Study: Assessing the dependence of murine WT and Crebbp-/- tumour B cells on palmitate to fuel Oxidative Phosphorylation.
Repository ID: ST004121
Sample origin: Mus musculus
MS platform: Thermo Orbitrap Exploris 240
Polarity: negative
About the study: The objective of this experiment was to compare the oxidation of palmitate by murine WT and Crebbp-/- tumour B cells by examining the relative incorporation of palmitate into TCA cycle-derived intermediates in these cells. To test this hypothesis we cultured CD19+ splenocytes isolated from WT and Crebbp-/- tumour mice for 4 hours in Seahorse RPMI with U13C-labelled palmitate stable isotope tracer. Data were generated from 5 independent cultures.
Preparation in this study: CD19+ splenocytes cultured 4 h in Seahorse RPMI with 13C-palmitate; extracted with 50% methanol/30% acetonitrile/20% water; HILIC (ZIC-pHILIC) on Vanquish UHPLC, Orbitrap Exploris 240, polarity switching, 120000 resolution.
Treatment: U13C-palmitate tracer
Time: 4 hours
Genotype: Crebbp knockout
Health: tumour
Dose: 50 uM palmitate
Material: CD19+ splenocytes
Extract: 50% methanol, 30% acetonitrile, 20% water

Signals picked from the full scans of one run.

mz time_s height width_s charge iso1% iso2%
94.981 332 3.2e6 6 - - -
172.958 332 1.0e6 14 - - -
94.981 334 3.1e6 8 - - -
135.093 335 1.2e6 14 - - -
172.958 337 1.1e6 8 - - -
169.098 337 8.5e5 14 - - -
80.965 337 7.9e5 7 - - -
94.981 341 3.1e6 8 - - -
124.122 342 2.1e6 6 - - -
233.078 343 1.2e6 10 1 11 2
81.046 344 1.6e6 5 - - -
172.958 344 1.0e6 10 - - -
170.997 348 2.7e6 20 1 3 2
81.046 348 1.6e6 17 - - -
124.122 349 3.1e6 10 1 5 -
80.965 350 8.0e5 11 - - -
163.062 354 1.3e6 17 - - -
252.884 354 7.9e5 16 - - -
80.917 355 1.4e6 10 - - -
78.919 355 1.3e6 15 - - -
254.882 355 8.2e5 16 - - -
270.946 355 8.0e5 16 1 7 101
114.056 359 1.5e6 5 - - -
80.965 362 8.4e5 11 - - -
172.958 363 8.5e5 12 - - -
114.056 364 2.7e6 9 1 8 7
135.093 365 1.0e6 23 - - -
81.046 366 1.4e6 29 - - -
96.970 369 2.0e6 5 - - -
80.965 370 8.0e5 19 - - -
170.997 373 1.0e6 17 - - -
226.996 374 3.1e6 17 1 6 35
210.932 374 2.2e6 7 - - -
98.967 374 1.9e6 6 - - -
96.970 375 5.8e6 7 - - -
237.124 377 8.7e5 39 - - -
210.932 378 2.9e6 8 - - -
208.935 379 6.9e6 12 - - -
96.970 380 8.2e6 4 - - -
98.967 380 3.2e6 6 - - -
286.912 380 2.7e6 9 - - -
288.909 380 1.2e6 8 - - -
232.925 380 1.1e6 8 - - -
197.808 380 8.9e5 4 - - -
312.908 380 1.9e6 16 1 24 45
169.098 380 1.5e6 17 1 9 -
330.919 381 2.4e6 16 1 27 44
196.065 381 1.2e6 11 - - -
94.925 381 9.1e5 18 - - -
246.057 382 6.6e6 26 1 8 38
98.967 382 3.4e6 4 - - -
92.928 383 1.2e6 19 - - -
180.067 385 1.0e6 12 1 9 -
197.808 386 1.4e6 4 - - -
196.065 386 1.2e6 4 1 7 5
195.811 386 1.1e6 4 - - -
135.030 386 8.4e5 10 1 5 -
98.967 389 4.0e6 5 - - -
196.075 391 1.1e6 12 1 8 34
96.970 392 1.3e7 12 - - -
287.052 393 2.7e6 7 1 13 8
98.967 398 6.8e6 15 - - -
117.019 400 8.4e5 11 - - -
211.001 400 8.2e5 7 1 6 -
88.004 400 8.1e5 11 - - -
96.970 402 1.7e7 11 1 1 36
117.019 403 9.8e5 9 1 6 -
96.970 405 1.5e7 6 1 1 40
88.004 405 9.6e5 9 1 4 8
196.065 405 9.2e5 16 - - -
80.965 405 8.9e5 24 - - -
87.009 405 8.3e5 29 1 5 4
312.908 406 1.4e6 6 1 27 -
208.935 407 5.3e6 9 - - -
210.932 407 2.2e6 6 - - -
285.045 407 1.9e6 6 1 6 3
286.912 407 1.7e6 9 - - -
288.909 407 7.9e5 7 - - -
217.048 408 1.4e7 7 1 7 36
94.981 408 2.4e6 8 - - -
166.054 409 3.6e6 6 - - -
181.072 409 2.4e6 15 1 7 2
226.996 410 4.5e6 15 - - -
228.993 411 1.6e6 15 1 7 2
80.965 411 1.1e6 6 - - -
94.981 413 2.6e6 5 - - -
163.062 416 1.2e6 15 - - -
94.981 418 2.9e6 5 - - -
172.958 419 1.1e6 6 - - -
166.054 420 6.0e6 11 - - -
163.062 420 1.2e6 5 - - -
80.965 422 9.5e5 5 - - -
215.033 426 1.1e6 5 - - -
118.051 429 3.1e6 5 - - -
215.033 429 2.9e6 5 1 7 32
118.051 432 3.6e6 7 1 4 -
298.114 432 3.1e6 9 1 12 2
292.016 432 9.1e5 10 - - -
215.033 434 1.8e6 8 - - -
163.062 436 1.2e6 25 - - -
191.020 436 9.4e5 39 1 7 -
170.997 436 9.2e5 40 1 4 5
172.958 436 8.3e5 11 - - -
124.007 437 2.1e6 3 - - -
129.019 437 8.3e5 64 1 6 -
572.080 439 8.7e5 8 1 16 4
94.981 440 3.3e6 11 - - -
297.973 440 9.3e5 8 - - -
335.095 441 1.6e6 23 1 9 10
124.007 445 2.9e7 7 1 2 5
249.022 445 4.6e6 10 1 5 10
499.051 445 2.1e6 9 1 9 17
130.051 445 1.7e6 5 1 6 -
749.081 445 9.8e5 7 1 20 27
874.096 445 7.8e5 6 1 28 30
124.007 446 2.8e7 9 1 2 5
624.066 446 1.2e6 8 1 14 22
81.046 446 1.2e6 34 - - -
80.965 450 9.7e5 31 - - -
175.025 451 3.8e6 10 1 7 1
304.071 451 1.2e6 18 1 9 6
271.004 452 1.5e6 18 1 5 10
88.040 453 1.7e6 8 1 6 4
163.062 453 1.2e6 10 - - -
124.007 457 6.3e6 3 - - -
94.981 458 2.8e6 10 - - -
166.054 459 4.1e6 42 - - -
124.007 460 3.5e6 4 - - -
163.062 460 1.1e6 5 - - -
145.062 461 1.5e6 3 - - -
172.958 461 8.9e5 10 - - -
124.007 462 2.2e6 7 - - -
94.981 465 2.9e6 11 - - -
319.027 466 1.3e6 12 1 4 7
81.046 467 1.1e6 34 - - -
313.113 469 3.2e6 7 1 12 1
131.046 469 2.2e6 4 - - -
356.150 469 2.0e6 9 1 14 5
291.131 469 1.1e6 7 1 10 -
145.062 470 2.4e7 8 1 6 1
299.097 472 1.0e6 7 1 9 -
131.046 473 7.7e6 8 1 5 1
346.055 474 9.6e6 10 1 12 1
148.053 476 2.0e6 5 - - -
80.965 478 9.2e5 35 - - -
662.102 481 9.7e5 12 1 27 -
94.981 481 3.1e6 20 - - -
306.076 483 1.8e7 11 1 11 5
148.053 483 3.1e6 7 - - -
149.056 484 1.4e6 12 - - -
150.059 484 9.6e5 12 - - -
194.906 485 1.5e6 4 - - -
163.062 486 1.2e6 34 - - -
161.046 487 8.8e5 11 1 8 16
146.046 488 1.8e7 6 - - -
149.056 490 4.2e6 5 1 2 27
74.025 490 1.2e6 5 - - -
128.035 491 8.6e5 7 1 17 -
150.059 492 3.3e6 11 - - -
104.035 492 9.5e5 10 - - -
146.046 492 2.5e7 7 1 19 -
148.053 492 1.1e7 8 - - -
149.056 492 4.4e6 6 - - -
74.025 492 1.4e6 7 1 3 -
315.081 492 9.6e5 10 - - -
317.088 493 9.1e5 10 - - -
96.970 494 1.3e6 67 - - -
132.030 494 8.7e5 5 - - -
244.059 496 1.9e6 4 - - -
96.970 497 3.0e6 3 - - -
134.037 497 9.6e5 4 - - -
80.965 497 9.3e5 13 - - -
133.034 499 2.3e6 4 - - -
134.037 501 8.2e6 7 - - -
135.040 501 2.6e6 5 - - -
96.970 502 5.2e6 8 - - -
244.059 502 5.1e6 8 1 6 1
182.059 502 3.4e6 9 1 5 -
78.959 502 9.9e5 8 - - -
163.062 503 1.2e6 8 - - -
133.034 505 5.3e6 6 - - -
132.030 506 2.3e7 13 - - -
134.037 506 8.4e6 12 - - -
135.040 506 4.3e6 7 - - -
136.044 506 1.3e6 13 1 3 -
174.041 506 1.0e6 6 1 8 9
81.046 506 1.0e6 43 - - -
88.040 506 9.0e5 8 - - -
287.050 507 1.0e6 9 - - -
94.981 508 3.5e6 9 - - -
289.056 508 8.3e5 8 - - -
80.965 509 8.9e5 10 - - -
194.906 516 6.6e6 4 - - -
116.929 516 1.8e6 4 - - -
272.883 516 1.4e6 4 - - -
195.906 516 1.1e6 4 1 9 -
94.981 517 4.1e6 33 - - -
172.958 517 1.5e6 5 - - -
132.030 518 4.5e6 3 - - -
94.981 519 4.0e6 4 - - -
